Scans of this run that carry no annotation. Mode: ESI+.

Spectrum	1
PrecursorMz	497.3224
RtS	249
mass/charge	Intensity
97.0635	61
102.0509	62
105.0711	59
114.0393	59
117.0680	65
143.0829	59
171.1175	79
213.1264	72
261.1088	999
262.1081	119
283.2025	67
301.2094	120
302.2156	59
319.2286	228
320.2281	96
337.1039	59
376.2277	61
383.1644	608
384.1641	146
385.1767	62
479.2580	64
480.2391	102
$$$$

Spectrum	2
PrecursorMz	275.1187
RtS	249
mass/charge	Intensity
111.0464	736
128.0570	552
135.1149	552
137.1377	578
147.0859	526
147.1148	500
155.0986	631
158.1266	526
160.0424	526
173.0930	578
179.0045	500
179.0577	999
184.1185	578
184.1535	500
193.1397	657
194.1274	500
217.1141	578
221.1225	500
235.0958	657
259.2539	500
260.2120	657
$$$$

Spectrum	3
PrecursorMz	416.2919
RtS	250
mass/charge	Intensity
95.0856	118
99.0797	95
119.0858	199
122.0266	357
135.1152	104
139.0761	97
145.1009	89
151.1131	112
161.1311	332
179.1425	498
197.1543	228
241.1957	118
259.2066	321
260.2092	103
277.2162	986
278.2203	253
279.2305	133
295.2272	999
296.2306	165
361.2275	97
370.2403	165
398.2321	150
$$$$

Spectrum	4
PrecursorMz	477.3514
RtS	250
mass/charge	Intensity
105.0308	194
116.0157	182
135.1172	156
161.1328	220
162.0220	676
163.0204	201
179.0471	999
179.1450	216
181.0430	205
185.1512	167
245.2366	273
261.1078	235
279.2330	152
281.2465	156
297.2446	239
299.2563	281
313.2183	160
442.2585	330
443.2622	152
457.2576	156
459.2819	384
475.2792	597
$$$$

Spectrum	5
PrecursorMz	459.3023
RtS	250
mass/charge	Intensity
121.1014	403
131.0462	274
162.0188	330
195.0981	274
213.1220	226
233.0820	338
235.2060	653
245.1854	266
261.1053	435
263.2003	999
281.2073	226
310.1187	226
340.1308	330
356.2251	274
366.2087	250
424.2133	371
425.2146	226
425.2542	395
441.2396	500
442.2290	242
443.2531	234
457.2361	266
$$$$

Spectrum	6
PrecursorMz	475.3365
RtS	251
mass/charge	Intensity
162.0222	42
179.0482	47
261.2211	51
279.2321	750
280.2359	107
297.2429	999
298.2461	159
458.2580	111
459.2625	31
$$$$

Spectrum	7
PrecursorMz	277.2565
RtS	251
mass/charge	Intensity
105.0684	163
123.1132	281
125.1053	252
132.0874	281
142.1338	259
147.1164	363
148.1183	333
151.1216	215
156.1427	170
167.1310	400
184.1547	437
191.0952	170
192.1270	178
201.1849	185
208.1705	200
226.0484	185
236.0753	200
239.0724	192
259.1322	170
259.2570	170
260.1093	229
275.0886	999
$$$$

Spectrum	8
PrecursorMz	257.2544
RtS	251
mass/charge	Intensity
105.0347	74
109.0970	80
117.0899	111
121.0990	74
133.8837	84
135.1157	186
141.0225	80
141.0912	84
147.1151	241
148.1187	80
161.1283	173
163.0753	999
164.0802	179
175.1455	93
180.0887	99
184.1589	80
193.1646	90
201.1610	139
214.9254	127
235.0043	77
237.1488	90
239.1339	111
$$$$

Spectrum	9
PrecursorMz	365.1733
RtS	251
mass/charge	Intensity
95.0517	899
123.0448	799
125.1021	766
133.0889	733
137.1004	799
148.1270	899
153.0573	799
160.0248	766
169.1269	766
223.1017	799
230.1350	833
241.1581	866
256.0943	766
257.0816	899
265.7023	799
274.1820	733
285.2174	766
311.8999	833
323.1227	733
337.2622	766
363.1716	799
363.2140	999
$$$$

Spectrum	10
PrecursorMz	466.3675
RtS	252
mass/charge	Intensity
123.0425	75
147.1172	82
159.1156	72
171.0768	72
183.1147	96
209.1310	114
213.1611	112
241.1947	107
295.2021	89
319.2395	82
336.1894	68
337.2518	210
338.2558	75
351.1825	89
399.0728	68
412.2840	999
413.2884	269
429.2493	75
430.2959	427
431.2950	112
448.3069	194
463.2251	75
$$$$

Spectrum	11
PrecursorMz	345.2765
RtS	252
mass/charge	Intensity
105.0338	506
129.0620	110
130.0500	513
147.0753	168
151.1084	92
163.0746	999
163.1459	89
164.0807	175
181.1557	164
183.1942	103
192.0525	86
203.1438	86
256.9508	86
293.0467	89
307.1636	89
310.2015	188
311.1628	99
311.2207	96
327.1485	82
327.2297	527
328.2249	133
342.4152	103
$$$$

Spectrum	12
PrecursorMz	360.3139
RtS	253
mass/charge	Intensity
95.0866	45
105.0324	384
145.0493	404
149.0625	65
163.0750	999
163.0991	73
163.1459	77
164.0782	72
179.1002	45
181.1580	77
182.1662	58
201.1765	72
283.1896	267
284.1937	72
295.0823	47
301.2029	210
302.2027	52
358.2459	92
$$$$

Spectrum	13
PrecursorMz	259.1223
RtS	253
mass/charge	Intensity
109.0753	422
111.0410	600
117.0956	444
123.0382	422
132.0953	666
135.1219	488
137.1260	555
139.0582	511
159.1608	466
164.0786	999
165.0817	644
167.1442	444
169.1683	533
173.0616	555
175.1156	488
207.1334	533
224.0858	511
225.1476	488
241.1291	688
245.1387	444
246.1359	600
251.0542	488
$$$$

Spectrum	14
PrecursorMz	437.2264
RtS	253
mass/charge	Intensity
98.9739	174
105.0333	174
105.0670	302
121.0505	194
125.0910	161
128.0592	248
133.0981	248
139.0793	161
235.1368	275
240.1372	168
262.0722	168
265.1981	174
277.0504	168
277.1662	181
295.1540	262
298.0817	168
317.1353	349
334.1041	168
377.1595	999
412.2390	174
435.2346	456
435.2743	241
$$$$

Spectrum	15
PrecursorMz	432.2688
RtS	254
mass/charge	Intensity
97.0992	36
105.0700	44
107.0837	60
108.0881	37
125.0955	46
147.1131	46
171.1007	110
189.1122	72
227.1271	660
228.1311	133
229.1363	41
235.1314	101
245.1381	999
246.1424	289
255.2132	55
295.1543	89
397.2238	291
398.2275	145
415.2333	536
415.3014	34
416.2336	150
417.2422	75
$$$$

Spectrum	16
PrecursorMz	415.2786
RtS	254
mass/charge	Intensity
122.0253	185
125.0958	269
144.1136	148
153.0897	185
161.1317	402
171.1006	296
172.1014	180
175.1077	169
179.1430	159
189.1131	455
197.1539	174
227.1303	999
228.1292	222
259.0931	217
260.0838	148
261.1079	259
274.2464	169
277.2094	190
279.2294	280
318.2452	148
379.2594	148
397.2188	238
$$$$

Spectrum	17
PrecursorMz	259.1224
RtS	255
mass/charge	Intensity
106.0382	434
109.1065	543
118.0658	456
126.1071	587
128.0592	890
155.1011	500
164.0748	999
177.0680	434
188.0374	521
192.1050	413
201.1935	456
211.0590	890
223.1286	413
227.1199	478
229.0686	804
232.1997	478
236.0968	565
240.1989	651
241.0779	521
245.1264	413
247.0823	434
257.1743	630
$$$$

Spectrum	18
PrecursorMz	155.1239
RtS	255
mass/charge	Intensity
93.0695	39
95.0490	83
95.0840	172
99.0459	105
107.0844	61
109.1006	999
110.1032	61
113.0605	55
116.9730	39
117.0698	41
119.0832	43
127.1161	39
137.0958	280
138.1004	89
140.0447	49
147.1197	43
$$$$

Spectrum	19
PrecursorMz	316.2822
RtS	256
mass/charge	Intensity
105.0328	314
106.0367	61
133.1096	50
137.0958	50
147.0775	52
149.0586	999
149.0858	63
150.0617	194
152.1049	59
158.0691	50
163.0318	61
167.1356	54
217.0819	52
227.1079	54
236.0663	50
242.1008	50
255.1979	61
257.1747	72
259.1004	66
270.7266	56
283.1751	77
301.1964	167
$$$$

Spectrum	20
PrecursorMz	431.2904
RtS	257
mass/charge	Intensity
97.1009	74
117.0697	65
119.0868	61
125.0958	137
131.0842	44
133.0988	54
145.1004	99
171.1002	102
189.1120	104
199.1503	49
227.1274	968
228.1298	130
245.1379	764
246.1439	61
255.2106	485
256.2141	109
273.2224	61
295.1506	63
397.2220	377
398.2223	101
415.2322	999
416.2325	194
$$$$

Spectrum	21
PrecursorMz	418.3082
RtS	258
mass/charge	Intensity
122.0272	32
163.1463	40
227.1283	38
243.2083	48
261.2177	66
279.2315	999
280.2336	207
297.2426	838
298.2455	144
299.2480	33
372.2539	73
400.2526	32
415.2322	60
416.2374	144
$$$$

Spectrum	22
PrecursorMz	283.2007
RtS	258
mass/charge	Intensity
105.0713	37
107.0488	999
108.0510	92
121.0645	36
133.0634	175
134.0689	42
147.0798	72
164.1200	30
189.1276	179
190.1259	62
191.1341	46
$$$$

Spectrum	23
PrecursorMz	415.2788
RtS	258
mass/charge	Intensity
105.0688	63
125.0972	103
131.0849	55
171.1004	103
175.1073	46
189.1118	206
191.1785	72
227.1263	405
243.2119	62
261.1103	105
261.2220	149
279.2302	699
297.2418	560
298.2483	108
335.2220	54
372.2580	116
397.2227	131
398.2231	58
400.2495	53
401.2344	47
412.3051	879
413.3083	999
$$$$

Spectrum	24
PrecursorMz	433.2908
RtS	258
mass/charge	Intensity
107.0844	38
125.0947	81
171.0995	82
189.1128	33
227.1277	999
228.1295	127
245.1381	657
246.1420	97
255.2122	84
397.2202	400
398.2220	137
415.2323	939
416.2358	282
417.2346	38
431.2376	61
$$$$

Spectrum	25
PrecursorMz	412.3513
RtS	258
mass/charge	Intensity
91.0518	168
95.0840	201
105.0695	160
119.0847	147
125.0972	172
129.0769	176
137.1315	168
144.1038	172
157.0551	185
171.1011	999
189.1141	353
191.1773	206
205.1978	160
215.1811	269
227.1279	953
233.1874	201
235.1283	243
261.1099	164
335.2218	302
351.2153	185
397.2239	361
410.2884	323
$$$$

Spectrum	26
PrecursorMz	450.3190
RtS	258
mass/charge	Intensity
113.0964	53
125.0928	83
135.0802	68
147.0183	57
211.0910	51
222.0635	59
224.0619	51
227.1262	486
228.1273	76
233.1730	55
245.1383	658
246.1463	68
255.2203	64
267.1594	59
333.7588	55
361.9419	53
397.2229	255
398.2264	108
415.2325	999
416.2340	229
417.2357	153
431.2455	55
$$$$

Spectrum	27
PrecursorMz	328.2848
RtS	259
mass/charge	Intensity
167.1431	160
185.1533	126
269.1748	999
270.1781	163
$$$$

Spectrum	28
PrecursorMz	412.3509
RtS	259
mass/charge	Intensity
91.0531	316
109.1004	484
115.0521	252
124.1167	379
125.0999	294
129.0769	284
141.1148	305
157.0568	294
159.1131	263
180.1554	263
192.1833	305
215.1785	368
227.1292	389
231.0770	273
255.0661	263
267.1562	263
336.2188	368
339.2111	337
356.1104	263
361.2350	326
383.3208	263
410.2900	999
$$$$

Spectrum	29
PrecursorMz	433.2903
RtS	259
mass/charge	Intensity
97.1053	81
167.1084	101
185.1964	84
203.1241	84
227.1254	871
228.1331	236
229.1347	122
233.0699	84
245.1373	719
246.1431	88
261.1010	91
267.1572	135
295.1950	91
397.0936	84
397.2223	483
415.2318	999
416.2347	368
417.2331	111
422.2903	101
426.6733	84
431.2415	142
431.6776	91
$$$$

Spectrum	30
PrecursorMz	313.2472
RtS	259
mass/charge	Intensity
99.0015	47
101.0896	47
105.0331	258
106.0335	74
111.0470	55
122.0697	47
129.0669	127
130.0503	116
147.0764	110
149.0590	999
150.0637	59
171.1073	55
188.1000	49
207.1391	49
210.1631	51
238.1050	55
246.0859	49
275.1982	49
277.2175	66
294.2203	49
296.2229	89
311.2191	64
$$$$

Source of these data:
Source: Homo sapiens
Mass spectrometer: maXis
Preparation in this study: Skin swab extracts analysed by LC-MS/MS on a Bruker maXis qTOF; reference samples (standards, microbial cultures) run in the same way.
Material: skin swab
Title: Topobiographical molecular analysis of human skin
